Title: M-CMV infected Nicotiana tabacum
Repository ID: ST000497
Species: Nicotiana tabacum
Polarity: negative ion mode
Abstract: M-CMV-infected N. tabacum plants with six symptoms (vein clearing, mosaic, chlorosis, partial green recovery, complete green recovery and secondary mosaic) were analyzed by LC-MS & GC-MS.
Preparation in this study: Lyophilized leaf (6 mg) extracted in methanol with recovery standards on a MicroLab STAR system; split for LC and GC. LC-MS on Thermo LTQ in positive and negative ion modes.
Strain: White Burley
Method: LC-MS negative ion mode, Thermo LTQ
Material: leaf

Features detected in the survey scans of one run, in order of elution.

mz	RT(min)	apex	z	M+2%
291.2	2.59	7.8e2	-	-
389.1	2.59	7.5e2	-	-
403.2	2.60	1.2e3	-	-
406.2	2.60	8.1e2	-	-
404.2	2.60	6.0e2	-	-
405.2	2.61	1.7e3	-	-
250.9	2.61	1.6e3	1	-
816.4	2.61	9.5e2	-	-
401.0	2.61	6.0e2	-	-
214.2	2.62	2.1e3	-	-
215.1	2.62	1.8e3	-	-
442.2	2.62	1.3e3	-	-
429.3	2.62	8.4e2	-	-
275.9	2.62	6.6e2	-	-
375.2	2.62	6.3e2	-	-
553.4	2.62	5.2e2	-	-
443.3	2.63	1.2e3	-	-
830.3	2.63	1.2e3	-	-
567.2	2.63	8.9e2	-	-
566.4	2.63	7.0e2	-	-
371.2	2.63	4.1e3	1	-
191.0	2.63	2.3e3	-	-
263.1	2.63	1.3e3	-	-
342.2	2.63	1.1e3	-	-
343.3	2.63	1.1e3	-	-
518.3	2.63	6.2e2	-	-
278.5	2.63	5.5e2	-	-
476.4	2.63	5.2e2	-	-
111.2	2.64	2.3e3	-	-
206.3	2.64	1.1e3	-	-
354.2	2.64	7.5e2	-	-
327.2	2.64	5.1e2	-	-
354.9	2.65	2.0e3	-	-
463.3	2.65	1.4e3	-	-
311.1	2.65	1.3e3	1	-
573.2	2.66	8.2e2	-	-
392.2	2.66	5.3e2	-	-
571.4	2.67	7.4e2	1	-
484.4	2.67	6.5e2	-	-
595.3	2.67	5.4e2	-	-
467.3	2.68	1.9e3	1	-
365.1	2.68	1.5e3	-	-
275.0	2.68	1.0e3	-	-
359.2	2.68	8.9e2	-	-
301.1	2.68	8.3e2	-	-
341.1	2.68	7.9e2	-	-
473.3	2.68	6.9e2	-	-
550.4	2.68	6.2e2	-	-
318.6	2.68	3.6e3	-	-
320.1	2.68	3.1e3	-	-
481.2	2.68	2.1e3	-	-
417.3	2.68	1.2e3	-	-
328.3	2.68	7.0e2	-	-
458.5	2.68	5.9e2	-	-
400.7	2.68	5.3e2	-	-
431.2	2.69	1.4e3	-	-
465.3	2.69	1.0e3	-	-
160.0	2.69	7.4e2	-	-
357.2	2.69	7.3e2	-	-
324.3	2.69	5.3e2	-	-
218.1	2.70	8.8e2	-	-
234.1	2.70	5.4e2	-	-
235.1	2.71	3.5e3	-	-
254.4	2.71	1.8e3	-	-
619.1	2.71	1.2e3	1	-
415.1	2.72	1.1e3	1	-
305.2	2.72	1.0e3	-	-
271.1	2.72	9.4e2	-	-
495.3	2.72	7.1e2	-	-
443.3	2.73	9.7e2	-	-
345.2	2.73	8.3e2	-	-
421.3	2.73	7.6e2	1	-
482.3	2.73	5.9e2	-	-
316.2	2.73	1.5e3	-	-
683.2	2.73	1.0e3	1	-
480.5	2.73	6.7e2	-	-
280.5	2.73	6.6e2	-	-
418.4	2.73	6.2e2	-	-
487.3	2.73	5.9e2	-	-
320.1	2.74	2.5e3	-	-
417.2	2.74	1.3e3	-	-
486.3	2.74	8.8e2	-	-
202.4	2.74	8.6e2	-	-
517.2	2.74	6.9e2	-	-
258.3	2.74	6.3e2	-	-
518.3	2.74	6.3e2	-	-
176.2	2.74	6.1e2	-	-
175.1	2.75	2.3e3	-	-
250.5	2.75	1.7e3	-	-
471.1	2.75	1.1e3	-	-
350.4	2.75	1.0e3	-	-
330.2	2.75	7.7e2	-	-
351.2	2.76	9.6e2	-	-
259.0	2.76	7.2e2	-	-
769.5	2.76	6.2e2	1	-
363.2	2.76	5.8e2	-	-
384.1	2.76	5.2e2	-	-
347.2	2.77	7.7e2	-	-
224.0	2.77	7.4e2	-	-
501.4	2.77	7.1e2	-	-
